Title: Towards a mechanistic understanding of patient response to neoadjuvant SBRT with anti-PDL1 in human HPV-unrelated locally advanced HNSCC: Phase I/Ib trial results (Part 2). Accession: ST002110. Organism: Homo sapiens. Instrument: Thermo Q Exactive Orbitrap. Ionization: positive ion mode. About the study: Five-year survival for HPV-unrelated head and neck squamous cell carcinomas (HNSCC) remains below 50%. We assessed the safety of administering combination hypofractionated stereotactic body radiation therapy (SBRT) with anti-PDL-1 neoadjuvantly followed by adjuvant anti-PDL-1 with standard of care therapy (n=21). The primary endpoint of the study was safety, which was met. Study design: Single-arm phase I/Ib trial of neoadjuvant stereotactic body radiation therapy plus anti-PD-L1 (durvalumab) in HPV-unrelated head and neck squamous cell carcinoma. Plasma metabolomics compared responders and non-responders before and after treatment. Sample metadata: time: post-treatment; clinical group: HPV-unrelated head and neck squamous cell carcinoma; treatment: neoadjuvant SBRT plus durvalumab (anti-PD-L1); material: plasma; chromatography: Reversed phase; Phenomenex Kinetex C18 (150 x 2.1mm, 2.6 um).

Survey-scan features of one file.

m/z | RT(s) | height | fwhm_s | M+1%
309.974 | 35 | 1.3e5 | 1 | -
119.988 | 35 | 1.3e5 | 2 | -
136.062 | 35 | 1.2e5 | 2 | -
160.987 | 35 | 1.0e5 | 3 | -
572.835 | 35 | 9.3e4 | 2 | -
180.062 | 35 | 8.9e4 | 2 | -
473.876 | 35 | 8.6e4 | 2 | -
88.525 | 35 | 7.8e4 | 2 | -
254.986 | 35 | 3.4e5 | 2 | -
105.003 | 35 | 3.1e5 | 3 | -
229.937 | 35 | 3.1e5 | 3 | -
124.037 | 35 | 3.0e5 | 3 | -
218.983 | 35 | 2.9e5 | 3 | -
247.948 | 35 | 2.8e5 | 3 | -
315.941 | 35 | 2.7e5 | 3 | -
279.924 | 35 | 2.6e5 | 3 | -
117.990 | 35 | 2.3e5 | 3 | -
89.545 | 35 | 2.3e5 | 3 | -
235.952 | 35 | 2.3e5 | 2 | -
217.951 | 35 | 2.2e5 | 2 | -
157.028 | 35 | 2.2e5 | 4 | -
354.947 | 35 | 2.1e5 | 2 | -
158.981 | 35 | 2.0e5 | 3 | -
247.912 | 35 | 1.9e5 | 3 | -
394.973 | 35 | 1.8e5 | 2 | -
170.041 | 35 | 1.7e5 | 3 | -
177.007 | 35 | 1.6e5 | 2 | -
286.025 | 35 | 1.6e5 | 1 | -
161.014 | 35 | 1.6e5 | 2 | -
106.023 | 35 | 1.5e5 | 3 | -
231.970 | 35 | 1.5e5 | 3 | -
249.945 | 35 | 1.4e5 | 3 | -
195.061 | 35 | 1.4e5 | 3 | -
92.541 | 35 | 1.3e5 | 3 | -
183.098 | 35 | 1.3e5 | 2 | -
186.027 | 35 | 1.2e5 | 2 | -
136.001 | 35 | 1.0e5 | 2 | -
261.969 | 35 | 1.0e5 | 1 | -
400.922 | 35 | 8.5e4 | 2 | -
159.017 | 35 | 4.0e5 | 3 | -
410.950 | 35 | 3.5e5 | 3 | -
184.003 | 35 | 3.4e5 | 3 | -
442.877 | 35 | 3.2e5 | 2 | -
140.002 | 35 | 2.7e5 | 3 | -
251.929 | 35 | 2.3e5 | 2 | -
243.959 | 35 | 2.2e5 | 3 | -
101.053 | 35 | 2.0e5 | 3 | -
244.946 | 35 | 1.7e5 | 2 | -
111.537 | 35 | 1.7e5 | 4 | -
155.013 | 35 | 1.4e5 | 3 | -
299.963 | 35 | 1.4e5 | 2 | -
312.919 | 35 | 1.4e5 | 1 | -
106.037 | 35 | 1.1e5 | 2 | -
201.018 | 35 | 1.1e5 | 2 | -
225.029 | 35 | 9.4e4 | 3 | -
170.066 | 36 | 4.0e5 | 3 | -
328.897 | 36 | 3.9e5 | 3 | -
216.018 | 36 | 2.3e5 | 3 | -
158.049 | 36 | 1.9e5 | 3 | -
174.991 | 36 | 1.6e5 | 3 | -
120.032 | 36 | 1.5e5 | 3 | -
190.002 | 36 | 1.4e5 | 2 | -
103.532 | 36 | 1.4e5 | 3 | -
88.953 | 36 | 1.4e5 | 3 | -
65.011 | 36 | 1.3e5 | 2 | -
177.051 | 36 | 1.2e5 | 2 | -
97.534 | 36 | 4.3e5 | 3 | -
181.028 | 36 | 3.8e5 | 3 | -
72.009 | 36 | 3.7e5 | 3 | -
333.447 | 36 | 3.5e5 | 2 | -
138.511 | 36 | 3.4e5 | 3 | -
101.528 | 36 | 3.4e5 | 3 | -
499.881 | 36 | 3.4e5 | 3 | -
156.014 | 36 | 3.1e5 | 3 | -
375.873 | 36 | 3.1e5 | 3 | -
186.019 | 36 | 3.1e5 | 3 | -
111.549 | 36 | 3.1e5 | 2 | -
426.928 | 36 | 3.0e5 | 3 | -
299.970 | 36 | 3.0e5 | 3 | -
346.908 | 36 | 2.9e5 | 3 | -
134.991 | 36 | 2.8e5 | 1 | -
136.008 | 36 | 2.8e5 | 3 | -
146.499 | 36 | 2.6e5 | 2 | -
165.070 | 36 | 2.6e5 | 3 | -
106.029 | 36 | 2.5e5 | 3 | -
126.983 | 36 | 2.5e5 | 3 | -
312.933 | 36 | 2.4e5 | 2 | -
139.527 | 36 | 2.4e5 | 2 | -
88.528 | 36 | 2.3e5 | 2 | -
483.904 | 36 | 2.3e5 | 3 | -
588.813 | 36 | 2.2e5 | 2 | -
86.992 | 36 | 2.2e5 | 2 | -
197.040 | 36 | 2.2e5 | 3 | -
218.948 | 36 | 2.2e5 | 3 | -
244.085 | 36 | 2.1e5 | 3 | -
80.988 | 36 | 2.0e5 | 3 | -
115.028 | 36 | 1.9e5 | 3 | -
175.002 | 36 | 1.9e5 | 3 | -
260.924 | 36 | 1.9e5 | 3 | -
158.012 | 36 | 1.8e5 | 2 | -
